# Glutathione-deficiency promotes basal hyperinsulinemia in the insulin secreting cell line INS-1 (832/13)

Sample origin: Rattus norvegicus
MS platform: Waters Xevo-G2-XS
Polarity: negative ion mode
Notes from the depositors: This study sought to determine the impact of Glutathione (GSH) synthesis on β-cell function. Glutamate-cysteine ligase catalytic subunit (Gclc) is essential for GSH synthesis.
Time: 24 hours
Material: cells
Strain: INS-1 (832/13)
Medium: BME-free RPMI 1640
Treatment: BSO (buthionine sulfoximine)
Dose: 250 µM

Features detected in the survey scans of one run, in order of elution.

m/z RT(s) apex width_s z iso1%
900.592 137 9.7e3 5 1 50
804.860 137 9.3e3 2 - -
685.476 137 8.8e3 4 - -
886.574 137 5.8e3 9 1 53
478.293 137 5.4e3 8 - -
755.482 137 1.4e4 6 - -
872.572 137 1.0e4 4 - -
242.104 137 5.0e3 6 - -
736.495 138 8.0e4 3 1 43
773.542 138 1.7e4 2 - -
341.269 138 1.4e4 3 1 23
732.496 138 1.2e4 6 1 46
419.254 138 1.1e4 6 1 20
670.454 138 7.6e3 5 - -
873.565 138 5.4e3 5 - -
363.250 138 5.4e3 4 - -
700.499 138 6.8e4 5 1 32
673.479 138 4.6e4 5 - -
669.447 138 1.1e4 5 - -
687.484 138 8.5e3 4 - -
659.462 138 8.5e3 5 1 49
671.466 138 8.3e4 4 1 52
790.840 138 3.4e4 2 - -
716.792 138 2.6e4 3 1 8
256.237 138 1.1e4 5 - -
776.829 138 9.9e3 2 - -
858.548 138 6.7e3 2 - -
645.449 139 4.2e4 5 1 33
727.453 139 1.5e4 3 - -
265.049 139 1.4e4 14 - -
667.431 139 8.3e3 5 1 46
702.506 139 3.3e4 4 1 35
704.460 139 1.1e4 3 - -
713.439 139 9.8e3 2 - -
710.477 139 7.7e3 3 - -
873.578 139 6.0e3 3 - -
834.538 139 5.6e3 2 - -
237.090 139 5.0e3 3 - -
674.481 139 1.7e4 7 1 26
643.431 139 1.4e4 4 1 49
781.500 139 5.6e3 7 - -
617.417 140 6.6e3 5 1 35
262.084 140 6.0e3 6 - -
690.507 140 8.5e4 3 1 31
704.522 140 1.5e4 3 1 35
712.490 141 1.8e4 6 1 45
619.433 141 7.2e3 3 1 35
231.976 141 8.2e3 22 - -
676.490 142 6.8e3 3 1 35
235.074 142 5.8e3 7 - -
686.477 142 1.4e4 6 - -
737.511 142 9.8e3 3 - -
662.475 142 1.5e4 3 1 38
217.001 142 8.5e3 31 - -
119.015 143 2.5e4 62 - -
685.531 143 1.6e4 3 - -
155.945 143 7.3e3 38 - -
156.943 143 5.5e3 44 - -
126.000 143 1.6e4 6 - -
236.993 143 9.8e3 8 - -
169.990 143 5.5e3 6 - -
76.969 144 3.1e4 49 - -
201.024 144 2.0e4 32 - -
141.016 144 1.5e4 56 - -
221.028 144 7.4e3 3 - -
854.587 144 7.1e3 6 - -
187.008 144 5.0e3 19 - -
196.992 144 5.0e4 47 1 12
178.982 145 1.2e4 62 - -
174.954 145 6.8e3 21 - -
257.957 145 5.3e3 4 - -
256.958 145 3.2e4 16 1 16
236.989 145 1.0e4 19 - -
314.926 145 9.1e3 16 1 22
278.937 145 5.9e3 4 - -
234.920 145 8.8e3 11 - -
173.956 145 8.1e3 42 - -
254.905 146 1.6e4 14 1 14
336.907 146 4.9e3 15 - -
176.980 146 6.8e3 17 - -
194.938 147 5.7e3 15 - -
713.559 147 1.9e4 14 1 44
773.579 147 1.0e4 14 - -
189.032 147 5.4e3 6 - -
278.941 147 5.2e3 3 - -
787.593 148 1.1e4 12 - -
264.087 149 6.2e3 2 - -
264.090 150 6.1e3 7 - -
701.557 150 7.0e3 9 1 42
761.578 150 3.5e4 9 1 40
759.566 150 3.1e4 9 1 42
134.314 150 3.1e4 6 - -
747.562 150 2.9e4 9 - -
614.454 150 2.3e4 8 - -
248.970 150 1.7e4 4 - -
209.044 150 1.4e4 6 - -
748.556 150 1.3e4 7 - -
836.613 150 9.5e3 6 1 47
698.474 150 6.7e3 9 - -
696.457 150 6.1e3 8 1 66
616.469 151 2.4e4 8 1 34
642.484 151 1.8e4 10 1 37
156.027 151 7.5e3 5 - -
566.380 151 6.3e3 8 - -
107.035 151 3.1e4 7 - -
640.469 151 9.1e3 8 1 50
834.598 151 8.5e3 6 1 51
237.090 151 5.4e3 2 - -
92.024 151 5.4e3 7 - -
251.088 152 1.5e4 6 - -
615.457 152 8.3e3 8 - -
935.584 152 5.9e3 18 - -
111.018 152 5.7e3 20 - -
252.091 152 3.7e4 6 - -
243.061 152 1.1e4 6 - -
492.343 153 4.7e4 10 1 26
934.583 153 1.1e4 14 - -
233.923 153 7.0e3 4 - -
719.534 153 5.9e3 4 1 41
936.592 154 9.4e3 15 1 46
234.923 154 6.3e3 4 - -
155.945 154 5.8e3 1 - -
588.437 154 5.5e3 5 1 37
232.925 154 5.3e4 4 - -
733.549 154 9.7e3 6 1 40
582.372 154 5.8e3 5 - -
221.028 154 5.5e3 7 - -
538.348 154 7.2e3 5 1 35
580.357 154 6.7e3 3 1 36
265.146 154 5.0e3 5 - -
288.070 154 1.3e4 6 - -
139.063 155 1.9e4 3 - -
255.088 155 1.2e4 5 2 26
478.328 155 7.9e3 9 - -
137.986 155 1.7e4 17 - -
509.286 155 1.3e4 3 1 24
287.066 155 6.5e3 5 - -
112.050 155 6.0e3 3 - -
950.577 156 2.4e4 15 1 51
270.797 156 5.5e3 4 - -
268.799 156 9.5e3 3 - -
227.090 156 8.8e3 4 1 18
542.333 156 8.7e3 5 1 34
765.556 156 7.8e3 2 - -
266.802 156 6.0e3 3 - -
248.079 156 5.8e4 4 2 24
735.520 156 5.6e4 3 1 39
763.551 156 9.6e3 4 - -
249.077 156 7.5e3 4 - -
765.543 156 7.2e3 7 - -
986.545 156 5.5e3 4 1 54
984.532 156 5.4e3 4 1 56
842.546 156 5.3e3 10 - -
853.446 156 4.9e3 3 - -
820.563 157 1.2e4 10 1 47
490.329 157 9.2e3 7 1 26
768.535 157 7.8e3 4 1 49
540.322 157 5.7e3 5 - -
710.504 157 5.6e3 5 - -
659.512 157 2.1e4 9 1 40
709.503 157 1.4e4 5 1 36
134.893 157 1.2e4 29 - -
92.926 157 1.0e4 27 - -
673.526 157 1.0e4 9 1 37
723.514 157 9.5e3 7 1 42
522.270 157 7.4e3 10 - -
794.547 157 3.0e4 8 1 40
514.304 157 2.0e4 7 1 28
248.973 157 1.8e4 10 - -
519.148 157 1.7e4 4 1 26
792.539 157 1.2e4 11 - -
119.042 157 7.3e3 6 - -
816.532 157 7.3e3 8 - -
818.542 157 6.5e3 11 1 46
748.519 157 5.1e3 5 - -
497.165 158 8.5e4 3 1 23
952.592 158 2.5e4 14 1 48
140.047 158 1.6e4 5 - -
159.844 158 1.3e4 26 - -
161.841 158 1.2e4 29 - -
922.548 158 7.1e3 16 - -
928.593 158 3.9e4 13 1 45
924.562 158 3.3e4 13 1 46
516.302 158 7.2e3 7 1 29
926.576 159 4.1e4 12 1 46
954.605 159 9.9e3 16 - -
309.089 159 1.4e4 5 - -
313.237 159 1.1e4 3 1 22
178.840 159 7.3e3 31 - -
531.305 159 7.0e3 3 - -
313.092 159 6.7e4 5 - -
310.091 159 5.1e4 5 - -
302.064 159 3.1e4 5 1 17
166.017 159 2.4e4 13 - -
409.304 159 8.6e3 2 1 25
139.062 159 5.0e3 3 - -
416.070 160 1.4e4 4 1 34
415.071 160 1.0e4 4 - -
450.297 160 1.0e4 11 1 28
242.959 160 5.9e3 11 - -
